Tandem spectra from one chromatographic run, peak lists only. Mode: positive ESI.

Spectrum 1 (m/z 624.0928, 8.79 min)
vs 60-100%: [622.0312]
s 25-60%: [89.0650,117.0947,133.0896,175.1376,389.2543,447.2933,505.3370,563.3785,621.4067]
m 5-25%: [99.0858,177.1159,233.1760,313.2002]

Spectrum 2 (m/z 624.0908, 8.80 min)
vs 60-100%: [117.0955,622.0269]
s 25-60%: [89.0657,133.0913,175.1356,177.1151,389.2509,447.2927,505.3311,621.4134]
m 5-25%: [87.0488,99.0854,115.0800,620.7284]

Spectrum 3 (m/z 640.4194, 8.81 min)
vs 60-100%: [640.4205]
m 5-25%: [99.0846,117.0955,175.1350,313.1955,371.2430,389.2498,397.2328,447.2922,505.3359,563.3780,597.3452,621.4195,637.9327]

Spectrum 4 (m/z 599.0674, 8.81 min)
vs 60-100%: [596.0549,596.3925]
s 25-60%: [117.0955,389.2533,447.2917,505.3322,596.7224,597.0575]
m 5-25%: [99.0844,175.1360,396.7338,425.2485,563.3713,596.3398]

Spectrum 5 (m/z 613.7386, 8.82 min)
vs 60-100%: [610.7358,611.0669,611.4028]
m 5-25%: [87.0495,115.0818,117.0962,133.0894,175.1362,389.2502,447.2943,505.3014,505.3289,611.7374,612.0706]

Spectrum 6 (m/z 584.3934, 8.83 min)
vs 60-100%: [581.7189,582.3740,582.8678]
s 25-60%: [103.0443,117.0953,175.1370,299.1407,389.2500,447.2944,581.3797]
m 5-25%: [233.1801,377.1827,505.3299,563.3727]

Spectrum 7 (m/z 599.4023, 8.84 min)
vs 60-100%: [596.0554,596.3897]
s 25-60%: [117.0949,596.7260,597.0583]
m 5-25%: [115.0789,133.0896,175.1368,389.2503,447.2933,448.2998,505.3293,596.3249,597.3927]

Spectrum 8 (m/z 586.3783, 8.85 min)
vs 60-100%: [586.3766]
m 5-25%: [117.0951,175.1352,299.1395,313.2006,319.1382,331.2119,377.1798,389.2531,447.2927,505.3346,563.3762]
w 0-5%: [81.0359,583.3684]

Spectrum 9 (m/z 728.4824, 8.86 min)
vs 60-100%: [728.4825]
m 5-25%: [117.0954,175.1373]
w 0-5%: [99.0854,157.1266,186.1230,306.2841,389.2188,389.2484,447.2957,505.2999,505.3327,621.3854,679.4279]

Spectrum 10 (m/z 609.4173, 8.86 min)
vs 60-100%: [117.0948,133.0909,175.1367,389.2524,447.2932,563.3772]
s 25-60%: [157.1268,177.1160,313.1994,331.2097,371.2392,469.2875,505.3340,567.3416]

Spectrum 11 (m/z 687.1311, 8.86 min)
vs 60-100%: [117.0944,175.1358]
s 25-60%: [89.0642,115.0795,133.0901,144.0809,157.1280,177.1161,393.2169,629.4281,684.4457,684.9539,685.2172,685.4612]

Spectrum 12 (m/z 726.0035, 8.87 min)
vs 60-100%: [117.0953]
s 25-60%: [87.0495,99.0845,115.0786,157.1249,175.1367,233.1778,389.2562,447.2895,505.2967,563.3431,621.3917,679.4367,722.4940]

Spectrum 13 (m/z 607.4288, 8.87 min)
vs 60-100%: [117.0949,389.2522,447.2936,505.3375]
s 25-60%: [115.0795,133.0899,157.1079,175.1357,233.1786,393.2115,563.3767,567.3386,605.3918,605.7203]

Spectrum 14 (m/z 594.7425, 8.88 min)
vs 60-100%: [117.0953,175.1369,389.2520,447.2924]
s 25-60%: [115.0811,133.0897,313.1997,349.1853,390.2567,407.2273,505.3351,563.3732,581.3531,591.3851]

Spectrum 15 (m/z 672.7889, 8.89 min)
vs 60-100%: [670.4569,670.9591]
m 5-25%: [87.0488,89.0650,99.0856,115.0796,117.0945,133.0897,157.1252,175.1351,177.1167,669.4470,669.7672,669.9500]

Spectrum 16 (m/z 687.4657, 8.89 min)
vs 60-100%: [117.0948,133.0900,175.1370]
s 25-60%: [99.0845,115.0778,177.1163,233.1772,447.2987,505.3296,629.4164,629.7568,684.4335,685.2116,685.7176]

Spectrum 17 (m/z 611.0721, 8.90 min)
vs 60-100%: [611.0689]
m 5-25%: [87.0490,117.0944,175.1366,177.1173,313.2006,331.2103,389.2524,393.2103,447.2943,505.3372,563.3709,609.0306,609.3627]

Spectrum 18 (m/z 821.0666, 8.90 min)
vs 60-100%: [117.0955,175.1353,233.1754]
s 25-60%: [99.0842,115.0808,157.1078,157.1261,186.1267,389.2488,563.3787,695.4194,811.5096,817.0566,817.5507]

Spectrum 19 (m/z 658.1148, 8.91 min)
vs 60-100%: [117.0946,175.1370]
s 25-60%: [87.0501,89.0646,115.0795,133.0889,157.1259,177.1166,233.1772,389.2511,447.2907,505.3352,507.3180,655.0961]

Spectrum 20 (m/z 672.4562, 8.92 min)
vs 60-100%: [670.4556]
s 25-60%: [117.0942,669.4512]
m 5-25%: [115.0786,133.0903,175.1356,177.1156,233.1781,389.2540,419.2586,447.2919,563.3727,614.7490,669.9540]

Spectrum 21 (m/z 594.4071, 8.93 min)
vs 60-100%: [447.2924,505.3311,591.0473,591.3868]
s 25-60%: [117.0958,175.1355,233.1765,331.2089,389.2537,407.2242,418.2589,563.3781,581.3574,592.0538]

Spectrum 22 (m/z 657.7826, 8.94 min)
vs 60-100%: [115.0804,117.0953,133.0899,175.1356,177.1151,233.1766,447.2933]
s 25-60%: [89.0662,99.0843,157.1268,389.2554,505.3364,655.0984,655.4193]

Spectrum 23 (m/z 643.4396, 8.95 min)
vs 60-100%: [117.0945]
s 25-60%: [99.0858,115.0787,133.0902,157.1249,175.1360,177.1158,233.1767,447.2975,505.3311,563.3800,640.0840,640.4121,641.4300]

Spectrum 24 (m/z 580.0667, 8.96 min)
vs 60-100%: [299.1418,447.2899,505.3365]
s 25-60%: [87.0479,117.0944,175.1341,331.2133,371.2406,389.2563,421.2457,483.3062,512.3276,576.7147,577.0380]

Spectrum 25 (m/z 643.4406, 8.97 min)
vs 60-100%: [117.0947,133.0888]
s 25-60%: [87.0485,89.0634,115.0780,157.1256,175.1366,177.1138,389.2546,437.2378,447.2947,505.3337,563.3821,640.4159]

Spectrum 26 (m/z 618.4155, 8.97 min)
vs 60-100%: [615.4028,615.7383,616.0753]
s 25-60%: [117.0949,175.1360,389.2542,447.2952,505.3326,616.4084]
m 5-25%: [99.0846,363.1649,371.2428,563.3773,615.0543]

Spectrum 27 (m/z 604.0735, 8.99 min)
vs 60-100%: [117.0948,175.1372,601.0632]
s 25-60%: [87.0488,103.0446,133.0889,313.1993,377.1814,389.2542,447.2970,505.3374,551.3110,563.3804,600.7354]

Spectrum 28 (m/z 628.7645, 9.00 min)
vs 60-100%: [117.0961,175.1367,389.2535]
s 25-60%: [99.0865,133.0890,157.1268,177.1159,331.2080,447.2922,505.3299,563.3762,625.3820,626.4279,626.6772]

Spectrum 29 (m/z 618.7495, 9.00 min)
vs 60-100%: [615.4075,615.7416,616.0740]
s 25-60%: [616.4138]
m 5-25%: [87.0497,99.0850,117.0956,175.1361,331.2139,389.2541,447.2914,454.2645,505.3318,541.3280]

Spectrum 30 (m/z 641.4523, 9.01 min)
vs 60-100%: [117.0958,175.1356,389.2514,447.2932,505.3347,563.3805,639.4119]
s 25-60%: [133.0890,233.1803,437.2378,462.2802,621.4207,638.3900,638.7197]

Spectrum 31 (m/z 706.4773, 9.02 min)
vs 60-100%: [706.4682]
s 25-60%: [89.0653,117.0950,133.0903,177.1160]
m 5-25%: [99.0854,115.0782,157.1269,175.1351,233.1785,389.2545,669.4027,670.4672,703.7894]

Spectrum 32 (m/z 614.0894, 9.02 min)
vs 60-100%: [611.3863]
s 25-60%: [117.0942,133.0918,157.1278,175.1365,389.2523,447.2901,505.3318,563.3714,611.0735,611.8952,612.3980]
m 5-25%: [233.1778,349.1842]

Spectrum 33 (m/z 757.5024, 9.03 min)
vs 60-100%: [757.5027]
m 5-25%: [115.0799,117.0947,157.1269,175.1361,186.1285,233.1778,389.2530,438.2886,447.2926,505.3364,563.3778,621.4214,737.4919]

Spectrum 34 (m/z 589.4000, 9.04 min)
vs 60-100%: [117.0956,301.1581,389.2505,586.0518,586.3926]
s 25-60%: [133.0896,299.1400,313.2010,331.2142,333.1515,391.1955,447.2961,505.3346,586.7250]

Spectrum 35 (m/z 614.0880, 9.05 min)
vs 60-100%: [117.0954,355.0715,389.2521,447.2888,611.3935]
s 25-60%: [133.0903,175.1350,331.2081,349.1856,505.3329,563.3700,581.3483,611.8918,612.3925]

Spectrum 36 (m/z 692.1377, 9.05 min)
vs 60-100%: [117.0956,133.0899,175.1359]
s 25-60%: [89.0630,99.0846,115.0788,157.1264,177.1173,233.1764,377.2160,389.2520,447.2946,505.3371,689.1243]

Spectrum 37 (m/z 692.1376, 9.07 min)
vs 60-100%: [115.0785,117.0942,133.0899,175.1361,177.1146]
s 25-60%: [89.0639,157.1246,166.0937,233.1763,389.2530,447.2929,505.3328,634.4290,688.7889]

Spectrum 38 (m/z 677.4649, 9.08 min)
vs 60-100%: [117.0944,133.0899,175.1361]
s 25-60%: [87.0492,89.0637,99.0852,115.0803,157.1240,177.1162,349.1873,621.4216,674.1066,674.2036,674.4467]

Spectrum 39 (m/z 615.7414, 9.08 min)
vs 60-100%: [615.7399]
m 5-25%: [117.0947,157.1074,157.1264,175.1373,313.2020,349.1867,389.2477,447.2866,476.2954,505.3309,563.3709,581.3536,614.0396]

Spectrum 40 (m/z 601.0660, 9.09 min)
vs 60-100%: [601.0659]
m 5-25%: [81.0357,117.0959,157.1251,175.1354,331.2121,363.1983,371.2376,389.2539,421.2392,447.2931,505.3383,563.3784,595.3605]

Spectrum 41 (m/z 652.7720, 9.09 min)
vs 60-100%: [117.0952,649.4294,649.7626]
s 25-60%: [87.0486,99.0850,115.0788,133.0901,175.1368,233.1758,389.2523,447.2917,505.3324,650.0921]
m 5-25%: [447.2582]

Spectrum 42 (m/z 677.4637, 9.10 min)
vs 60-100%: [117.0943,133.0898]
s 25-60%: [87.0491,89.0645,115.0791,157.1255,175.1364,177.1164,233.1787,363.2003,389.2486,477.3016,505.3316,674.4482]

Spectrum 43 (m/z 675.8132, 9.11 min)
vs 60-100%: [117.0950,133.0894,175.1373,674.2021]
s 25-60%: [89.0650,99.0843,115.0789,144.0819,157.1268,177.1167,233.1772,447.2893,673.4398,674.1100]

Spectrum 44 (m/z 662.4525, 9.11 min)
vs 60-100%: [117.0946,133.0885]
s 25-60%: [87.0495,89.0638,115.0799,157.1257,175.1353,177.1149,405.2518,447.2904,505.3388,659.4257,659.7630,660.1046]

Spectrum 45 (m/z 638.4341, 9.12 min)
vs 60-100%: [87.0491,117.0956,175.1360,621.4173,635.0839,635.4103]
s 25-60%: [133.0893,331.2124,363.1646,389.2514,421.2071,447.2962,505.3349,563.3817]

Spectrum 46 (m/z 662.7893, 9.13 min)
vs 60-100%: [117.0952,133.0889]
s 25-60%: [87.0490,89.0647,99.0848,115.0809,157.1255,175.1369,177.1156,389.2492,447.2942,505.3359,659.4315,660.1067]

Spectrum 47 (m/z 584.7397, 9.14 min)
vs 60-100%: [389.2534,447.2948]
s 25-60%: [117.0965,133.0897,157.1072,175.1361,301.1527,313.2020,331.2128,374.2302,505.3442,551.3448,563.3737,582.3639]

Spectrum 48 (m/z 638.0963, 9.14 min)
vs 60-100%: [634.7479,635.0898,635.4254]
s 25-60%: [87.0484,117.0955,175.1364,447.2925]
m 5-25%: [115.0787,233.1755,389.2519,454.2654,563.3778,621.4208,635.7615]

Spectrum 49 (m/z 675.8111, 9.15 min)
vs 60-100%: [117.0956,447.2953,673.4363,673.7710,674.1050]
s 25-60%: [133.0900,157.1259,175.1352,389.2476,505.3330,563.3715,621.4213,673.9548,674.2067]

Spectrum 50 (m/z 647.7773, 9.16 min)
vs 60-100%: [117.0954]
s 25-60%: [87.0482,99.0851,115.0796,133.0902,175.1382,233.1785,389.2495,447.2890,505.3351,644.7509,645.0968,645.4224]
m 5-25%: [565.3615]

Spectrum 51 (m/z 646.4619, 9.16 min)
vs 60-100%: [117.0952,175.1363]
s 25-60%: [89.0655,115.0791,133.0904,157.1261,177.1163,233.1758,389.2531,447.2962,505.3361,643.1665,643.4214,644.7526]

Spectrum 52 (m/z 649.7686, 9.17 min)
vs 60-100%: [649.7647]
m 5-25%: [89.0645,115.0788,117.0951,133.0904,157.1274,175.1374,177.1154,233.1782,363.2043,447.2963,505.3318,563.3768,647.0770]

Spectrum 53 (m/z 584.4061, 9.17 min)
vs 60-100%: [117.0937,389.2484,581.3824,582.3726]
s 25-60%: [99.0860,175.1355,301.1549,331.2124,447.2903,448.2887,505.3318,581.0409,581.7186,582.8630]

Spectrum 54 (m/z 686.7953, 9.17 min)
vs 60-100%: [117.0949,133.0891,664.1026,683.4480,683.7775,684.1072,684.9584,685.2198]
s 25-60%: [99.0849,115.0798,175.1354,389.2573,664.4452,684.4467]

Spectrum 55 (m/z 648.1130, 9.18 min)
vs 60-100%: [117.0946]
s 25-60%: [89.0645,133.0907,175.1355,177.1168,331.2066,389.2497,393.2105,447.2947,505.3339,563.3766,621.4174,625.3788,644.7563]

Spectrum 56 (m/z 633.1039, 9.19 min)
vs 60-100%: [117.0950,133.0896,175.1362,447.2903]
s 25-60%: [87.0496,115.0793,177.1145,233.1782,389.2499,505.3346,551.3401,563.3775,630.0768,630.4147]

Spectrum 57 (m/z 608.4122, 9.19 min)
vs 60-100%: [87.0499,117.0947,389.2520,605.4019,605.7327,606.0638]
s 25-60%: [103.0439,157.1253,175.1372,331.2103,447.2927,497.3066,505.3309,563.3771]

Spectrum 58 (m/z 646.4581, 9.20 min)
vs 60-100%: [117.0953,175.1361,389.2520,447.2948,644.0812,644.4209,644.7488]
s 25-60%: [89.0643,115.0791,133.0897,393.2092,498.3080,505.3356,563.3762]

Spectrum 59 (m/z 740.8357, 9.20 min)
vs 60-100%: [117.0948,175.1361]
s 25-60%: [87.0497,89.0651,99.0849,115.0801,133.0893,157.1270,233.1763,505.3295,683.1255,737.4846]
m 5-25%: [144.0798,177.1170]

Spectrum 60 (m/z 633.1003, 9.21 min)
vs 60-100%: [117.0953,133.0899]
s 25-60%: [87.0492,89.0656,99.0848,115.0797,175.1355,177.1164,233.1782,349.1848,389.2488,447.2886,505.3299,563.3775]

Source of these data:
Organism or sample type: Mus musculus
MS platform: impact
Preparation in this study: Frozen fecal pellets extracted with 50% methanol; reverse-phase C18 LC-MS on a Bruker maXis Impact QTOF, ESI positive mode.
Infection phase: post
Treatment: Trypanosoma cruzi infection (CL+Luc)
Health: Chagas disease (infected)
Extract: 50% methanol
Latitude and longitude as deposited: 32.84 N, 117.26 W
Method: LC-MS C18 positive ESI, maXis Impact
Material: feces
Time: day 7 post-infection
MassIVE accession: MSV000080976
